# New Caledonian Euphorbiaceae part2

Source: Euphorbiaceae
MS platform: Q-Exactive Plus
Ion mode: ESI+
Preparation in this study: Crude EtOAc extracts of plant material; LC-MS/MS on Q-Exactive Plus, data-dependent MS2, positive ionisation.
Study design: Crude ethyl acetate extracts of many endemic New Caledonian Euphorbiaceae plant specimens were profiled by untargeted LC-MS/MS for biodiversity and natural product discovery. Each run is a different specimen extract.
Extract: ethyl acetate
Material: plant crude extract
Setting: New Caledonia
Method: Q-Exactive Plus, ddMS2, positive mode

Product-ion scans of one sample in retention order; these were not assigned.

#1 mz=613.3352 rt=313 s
547.274,999
529.262,765
546.279,494
531.283,491
513.233,378
528.271,365
530.283,284
512.234,246
514.238,213
548.275,140
511.242,100
496.227,99
498.207,99
549.286,93
247.080,50
527.267,44
451.238,43
467.265,41

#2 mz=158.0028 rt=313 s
125.003,999
106.992,878
115.964,348
97.008,318
78.998,174
117.960,159
74.938,137
128.951,84
55.935,72
133.975,62
76.934,49
102.092,47
135.945,43
92.948,43
146.961,27
135.970,24
130.008,24
158.003,20

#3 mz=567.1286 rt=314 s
567.129,999
417.060,258
391.081,135
525.116,55
401.100,48
435.071,41
535.102,37
167.034,37
349.071,36
135.044,31
552.105,31
418.063,26
121.029,20
392.083,12
551.094,12
284.067,10
325.071,8
432.081,7

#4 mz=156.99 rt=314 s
115.964,999
125.003,403
106.992,343
74.938,316
133.975,168
97.008,130
92.949,103
78.998,68
116.972,20

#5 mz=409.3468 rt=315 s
95.086,999
81.070,847
109.101,563
187.148,527
137.132,509
107.086,480
123.117,436
161.133,436
201.164,429
135.117,401
121.101,393
163.148,375
189.164,360
133.101,349
159.117,330
69.070,329
147.117,329
145.101,320

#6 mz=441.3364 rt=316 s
95.086,999
137.132,718
81.070,618
109.101,559
123.117,410
121.101,317
147.117,235
107.086,231
135.117,213
133.101,202
159.117,202
119.086,194
145.101,164
149.132,160
69.071,153
215.143,144
83.086,135
173.133,130

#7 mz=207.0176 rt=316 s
115.964,999
184.969,212
133.975,185
189.164,47
135.117,42
116.972,38
119.086,38
133.101,35
107.085,34
174.985,34

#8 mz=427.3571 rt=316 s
95.086,999
109.101,574
81.070,527
137.133,459
121.101,378
107.086,332
123.117,314
135.117,281
149.132,254
161.132,248
163.148,207
133.101,206
63.982,196
147.117,192
189.164,191
96.089,181
191.179,179
93.070,174

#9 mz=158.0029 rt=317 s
125.003,999
106.992,877
115.964,387
97.008,335
78.998,160
74.938,149
117.960,142
128.951,78
133.975,71
55.935,67
76.934,52
102.092,51
92.948,47
135.945,38
135.970,25
146.961,25
158.003,24
148.018,24

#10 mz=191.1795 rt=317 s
191.179,999
121.101,686
95.086,591
135.117,562
107.086,325
109.102,296
69.070,236
93.070,209
83.086,140
149.132,131
81.070,96
97.102,89
105.963,67
163.028,64
55.055,60
123.117,57
163.148,41
119.001,39

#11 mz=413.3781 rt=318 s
95.086,999
109.101,806
163.148,610
149.132,538
123.117,527
121.101,521
177.164,521
81.070,436
107.086,391
135.117,335
203.180,270
161.132,240
191.179,233
133.101,220
413.379,217
137.132,214
189.164,200
119.086,196

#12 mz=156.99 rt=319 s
115.964,999
125.003,383
106.992,334
74.938,312
133.975,177
97.008,124
92.948,97
78.998,61
116.972,21

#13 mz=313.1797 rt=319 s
253.159,999
281.153,669
197.096,380
211.112,223
185.096,199
263.143,119
254.162,94
199.112,94
239.106,92
238.135,81
69.071,76
248.119,76
173.096,71
221.096,71
198.103,68
147.080,66
225.091,60
225.127,56

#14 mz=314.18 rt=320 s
253.158,999
281.153,615
197.096,410
254.162,368
282.157,253
211.112,235
185.096,205
198.101,153
263.143,134
238.135,108
239.106,107
69.070,97
199.112,97
212.115,87
248.119,87
173.096,85
239.142,80
147.080,77

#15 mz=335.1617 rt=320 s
335.161,999
81.070,108
109.101,80
93.070,78
119.086,66
176.141,63
247.241,62
243.802,60
91.054,57
107.086,55
143.086,54

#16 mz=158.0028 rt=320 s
125.003,999
106.992,912
115.964,437
97.008,332
117.960,181
78.998,167
74.938,163
128.951,81
133.975,72
55.935,66
76.933,63
92.948,52
102.092,47
135.945,40
135.970,27
130.008,22
148.018,21
94.944,21

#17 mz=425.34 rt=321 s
95.086,999
109.101,718
161.132,646
135.117,563
81.070,559
121.101,540
107.086,497
133.101,496
147.117,445
149.132,395
189.164,375
123.117,365
163.148,353
137.133,343
119.086,336
191.179,320
175.148,304
217.195,303

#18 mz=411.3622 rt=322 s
163.148,999
95.086,903
121.101,603
149.133,598
107.086,573
189.164,497
109.101,485
177.164,454
203.179,436
81.070,416
135.117,380
119.086,271
161.133,268
147.117,265
133.101,260
175.148,252
191.179,229
123.117,220

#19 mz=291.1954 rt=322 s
119.086,999
249.185,916
91.055,837
147.081,826
81.070,790
97.102,630
131.086,593
55.055,550
67.055,472
107.086,468
145.101,439
79.055,424
105.070,373
93.070,366
125.096,351
117.070,307
83.086,282
143.086,263

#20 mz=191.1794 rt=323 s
191.179,999
121.101,804
95.086,771
135.117,746
107.086,500
109.101,483
93.070,290
105.963,244
69.070,229
149.132,204
163.028,186
81.070,182
83.086,117
105.070,94
55.055,94
145.102,91
100.991,90
133.101,87

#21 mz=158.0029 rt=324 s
125.003,999
106.992,879
115.964,428
97.008,310
78.998,171
117.960,170
74.938,159
55.935,71
128.951,71
133.975,62
76.934,57
92.949,53
102.092,51
135.945,37
135.970,29
130.008,25
148.018,23
146.961,22

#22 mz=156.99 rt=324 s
115.964,999
125.003,333
74.938,309
106.992,302
133.975,170
97.008,109
92.948,103
78.998,55
142.078,22
116.973,22

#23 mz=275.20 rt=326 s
275.200,999
133.101,983
105.070,887
147.117,795
119.086,722
91.055,470
81.070,432
145.101,415
95.086,370
107.086,353
93.070,283
159.117,278
131.086,270
161.133,248
69.071,241
55.055,232
67.055,218
83.086,181

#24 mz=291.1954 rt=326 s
119.086,999
147.080,788
81.070,784
91.055,682
55.055,582
97.102,566
79.055,555
131.086,535
107.086,488
145.101,486
67.055,454
125.096,364
105.070,350
83.086,331
117.070,320
95.086,317
93.070,293
143.086,279

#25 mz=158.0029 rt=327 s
125.003,999
106.992,861
115.964,422
97.008,309
78.998,173
117.960,171
74.938,165
133.975,91
128.951,75
76.934,65
55.935,55
102.092,53
92.948,51
135.945,36
135.970,36
146.961,28
148.018,25
130.008,23

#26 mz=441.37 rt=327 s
95.086,999
109.101,644
121.101,547
123.117,546
107.086,542
135.117,538
81.070,512
137.133,504
189.164,438
133.101,400
119.086,395
203.179,372
161.133,349
149.133,322
147.117,320
191.179,307
159.118,279
187.148,269

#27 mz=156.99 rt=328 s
115.964,999
74.938,315
125.003,310
106.992,264
133.975,184
92.948,104
97.008,97
78.998,49
116.973,21

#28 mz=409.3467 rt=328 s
95.086,999
109.101,598
121.101,589
81.070,547
107.086,484
187.148,446
135.117,404
147.117,389
119.086,352
149.132,346
133.101,336
145.101,328
161.132,327
175.148,316
159.117,313
173.132,292
93.070,280
201.163,275

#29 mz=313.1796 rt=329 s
125.060,999
211.148,904
221.132,902
171.117,851
143.085,781
239.143,777
183.117,734
313.179,622
267.138,569
223.148,437
97.065,428
257.117,384
267.171,371
195.117,371
249.126,330
169.101,285
285.185,257
105.070,248

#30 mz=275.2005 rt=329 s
133.101,999
105.070,805
275.200,787
119.086,720
147.117,650
91.055,405
95.086,328
81.070,325
131.085,295
159.117,294
107.086,273
93.070,267
145.101,258
69.071,235
121.101,201
161.133,173
67.055,168
55.055,156
